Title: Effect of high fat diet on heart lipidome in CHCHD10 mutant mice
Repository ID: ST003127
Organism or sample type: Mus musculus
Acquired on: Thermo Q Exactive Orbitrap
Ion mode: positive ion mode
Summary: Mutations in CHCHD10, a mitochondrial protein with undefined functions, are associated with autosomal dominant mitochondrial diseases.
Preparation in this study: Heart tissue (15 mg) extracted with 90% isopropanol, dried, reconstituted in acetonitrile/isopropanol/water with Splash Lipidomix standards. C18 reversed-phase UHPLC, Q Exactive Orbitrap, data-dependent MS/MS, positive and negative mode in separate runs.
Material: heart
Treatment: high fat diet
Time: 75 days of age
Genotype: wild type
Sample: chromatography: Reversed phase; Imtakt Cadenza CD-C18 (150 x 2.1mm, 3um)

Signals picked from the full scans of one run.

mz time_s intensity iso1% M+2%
822.5985 1058 3.5e7 51 15
770.5082 1060 1.9e7 51 16
607.5078 1061 9.4e6 46 11
748.5267 1062 1.4e9 48 13
838.5575 1064 6.1e7 54 15
778.5359 1064 3.3e7 52 18
742.5379 1065 1.2e8 45 11
814.5577 1067 1.7e7 54 12
774.5418 1068 6.6e8 51 14
768.5888 1069 2.6e8 49 13
796.5250 1069 1.4e7 54 17
794.6042 1070 2.7e8 51 14
742.5734 1070 1.6e8 48 12
772.5839 1070 7.8e7 45 -
798.5989 1070 2.0e7 52 15
804.5879 1070 1.7e7 44 18
810.5995 1073 5.4e8 53 15
860.6150 1073 1.7e7 57 -
820.6210 1073 1.5e7 50 13
834.5994 1077 7.3e9 53 16
932.6236 1077 7.1e6 73 -
766.5369 1080 1.6e8 47 14
834.4697 1080 7.0e6 65 -
536.1646 1081 1.6e7 47 32
711.5651 1084 9.1e7 44 11
856.5809 1084 2.9e7 57 18
550.6274 1084 8.3e6 30 -
792.5526 1085 2.0e8 51 13
710.5594 1085 7.0e6 - -
792.5886 1089 1.5e8 51 -
744.5888 1089 6.4e7 46 12
770.6036 1090 3.3e7 49 15
754.5369 1090 1.9e7 45 -
862.6302 1090 8.4e6 55 -
746.5088 1090 7.7e6 49 -
806.6040 1090 7.5e6 46 -
724.5268 1091 3.3e8 46 12
756.5499 1091 1.0e7 40 -
822.5988 1092 1.4e7 55 17
818.6039 1092 1.1e7 55 -
734.5685 1093 2.0e9 46 11
840.5730 1093 4.0e7 55 15
750.5423 1094 3.2e8 50 12
782.5662 1097 2.1e7 49 -
760.5839 1098 4.7e9 48 12
731.6053 1098 4.3e8 49 11
531.5471 1098 3.7e7 42 -
776.5573 1098 3.5e7 46 -
513.5366 1099 6.6e7 34 8
810.5374 1101 2.3e7 - -
832.5804 1101 1.9e7 51 -
810.5994 1104 6.0e9 52 15
811.5394 1105 1.2e7 - -
836.6143 1108 1.1e9 55 16
768.5529 1109 2.0e7 54 18
700.5265 1112 2.4e7 49 12
818.5680 1112 1.1e7 - -
783.6376 1112 7.5e6 66 -
792.5528 1113 3.3e9 50 15
757.6210 1113 7.7e7 48 12
651.5345 1113 4.6e7 44 11
762.5425 1113 2.2e7 54 18
753.5609 1113 9.6e6 18 -
778.5714 1114 7.0e6 51 -
814.5342 1115 1.6e7 60 -
790.5581 1116 2.7e7 54 -
726.5428 1116 1.8e7 53 12
818.6038 1119 1.2e8 53 -
794.6030 1119 7.3e7 49 -
786.5998 1121 5.3e9 49 14
605.5494 1121 1.2e7 40 -
808.5805 1125 3.0e7 54 -
848.6150 1125 2.4e7 62 18
750.5424 1127 1.4e8 49 13
682.5393 1129 1.3e7 54 11
824.6148 1129 1.1e7 56 -
718.5370 1130 4.8e7 47 13
776.5578 1130 3.6e7 51 -
862.6301 1131 1.0e8 59 19
796.6192 1135 7.4e7 53 15
820.6200 1135 7.2e7 56 23
768.5529 1136 3.0e9 48 13
627.5336 1136 5.3e7 43 10
790.5317 1136 1.9e7 49 -
836.6147 1137 2.0e9 54 16
733.6209 1137 2.3e7 45 14
738.5433 1137 7.8e6 39 -
794.5679 1139 1.8e8 52 13
748.5838 1140 2.1e7 47 15
812.6148 1141 1.2e9 51 15
718.5734 1141 3.6e7 49 -
774.5994 1144 1.3e8 50 13
794.6047 1145 1.7e8 50 -
744.5889 1145 1.4e8 40 -
745.6209 1146 9.4e7 49 11
824.6144 1147 5.2e7 49 16
850.6291 1148 9.3e6 51 17
766.5355 1148 9.2e6 42 -
829.6783 1150 9.4e6 38 15
744.5535 1151 5.3e8 47 12
520.5084 1151 3.3e7 40 7
802.5733 1151 3.3e7 52 16
603.5347 1151 1.4e7 39 11
538.5189 1152 1.9e7 43 9
782.5674 1152 1.3e7 55 24
720.5893 1153 7.2e7 44 12
806.5676 1153 1.3e7 54 -
635.5388 1153 1.0e7 51 11
776.5579 1154 1.8e9 51 14
771.6372 1154 2.5e7 40 12
658.5395 1154 1.9e7 46 10
746.6046 1155 1.4e8 49 12
752.5579 1155 1.2e8 49 -
798.5392 1156 2.3e7 48 -
776.6154 1156 7.0e6 50 -
796.6195 1159 8.0e7 49 15
684.5554 1159 1.2e7 53 15
800.6148 1160 4.6e7 51 15
770.6051 1160 3.4e7 45 -
610.1834 1161 3.3e7 57 38
860.6122 1161 9.6e6 61 -
564.5343 1161 7.8e6 41 -
838.6305 1162 1.8e9 54 16
822.6355 1162 3.3e7 50 14
546.5240 1162 1.0e7 37 9
862.6300 1163 3.8e7 56 -
337.2731 1163 1.0e7 27 -
820.5836 1163 7.1e6 53 25
794.5683 1166 1.2e9 51 14
653.5495 1167 1.7e7 46 11
816.5503 1167 1.7e7 54 16
608.5244 1169 7.5e6 - -
770.5685 1170 6.8e7 48 13
864.6452 1170 2.4e7 56 16
820.6196 1173 3.0e7 52 -
634.5398 1174 7.1e7 41 9
772.6205 1174 3.1e7 49 12
782.5675 1174 1.2e7 61 -
850.6287 1174 8.4e6 66 -
617.5126 1174 7.8e6 47 11
764.5729 1175 7.6e7 56 17
1187.7490 1175 7.3e7 66 27
599.5028 1175 3.9e7 44 9
750.5586 1175 3.3e7 46 -
680.4794 1175 3.0e7 51 11
1169.7380 1175 2.4e7 68 27
752.5581 1176 6.2e8 49 13
663.4527 1176 1.7e8 46 12
702.5425 1176 2.4e7 39 11
774.5417 1176 8.3e6 49 -
762.5998 1177 6.9e8 48 13
778.5736 1178 2.3e8 48 -
788.6152 1181 4.2e9 48 13
759.6366 1185 7.3e8 47 13
536.6122 1187 2.3e7 42 6
796.5832 1189 1.7e8 51 14
811.6668 1189 1.3e8 55 15
820.5824 1190 7.6e6 67 -
814.6302 1191 9.6e8 51 14
755.5775 1191 1.2e7 29 5
785.6522 1192 1.5e8 53 14
728.5578 1192 1.4e8 45 11
780.5892 1192 3.7e7 44 11
658.5396 1193 3.9e7 46 -
660.5548 1193 8.9e6 44 13
515.4124 1193 7.7e6 35 -
537.5348 1196 1.0e8 39 7
684.5552 1196 3.4e7 52 -
638.6551 1196 2.7e7 40 9
624.6396 1196 9.2e6 45 11
822.6344 1197 1.6e7 54 -
844.6434 1198 1.3e7 55 46
778.5737 1202 1.2e8 52 -
800.5549 1202 1.4e7 52 -
720.5531 1205 1.0e7 44 11
874.6670 1205 9.0e6 65 16
746.5688 1208 9.8e7 49 12
824.6508 1209 1.9e7 57 15
848.6512 1209 1.6e7 50 -
864.6463 1209 8.4e6 52 -
831.6935 1211 4.6e7 55 17
802.6306 1213 7.2e7 53 14
761.6517 1213 2.1e7 44 12
776.6152 1213 7.1e6 50 31
684.2022 1214 7.8e7 64 47
772.5844 1214 1.9e7 49 14
840.6459 1215 3.0e7 52 16
634.5399 1215 2.1e7 45 9
746.6047 1215 1.2e7 51 -
772.6208 1217 1.4e7 - -
805.6768 1217 1.4e7 50 13
866.6616 1217 1.3e7 49 14
665.5108 1217 1.1e7 49 14
813.6825 1217 9.8e6 48 14
822.6350 1217 7.9e6 47 -
660.5555 1218 7.6e7 47 11
584.5244 1218 1.0e7 40 9
773.6524 1219 2.4e8 49 13
1189.7646 1219 1.7e7 68 28
830.6046 1219 1.2e7 57 20
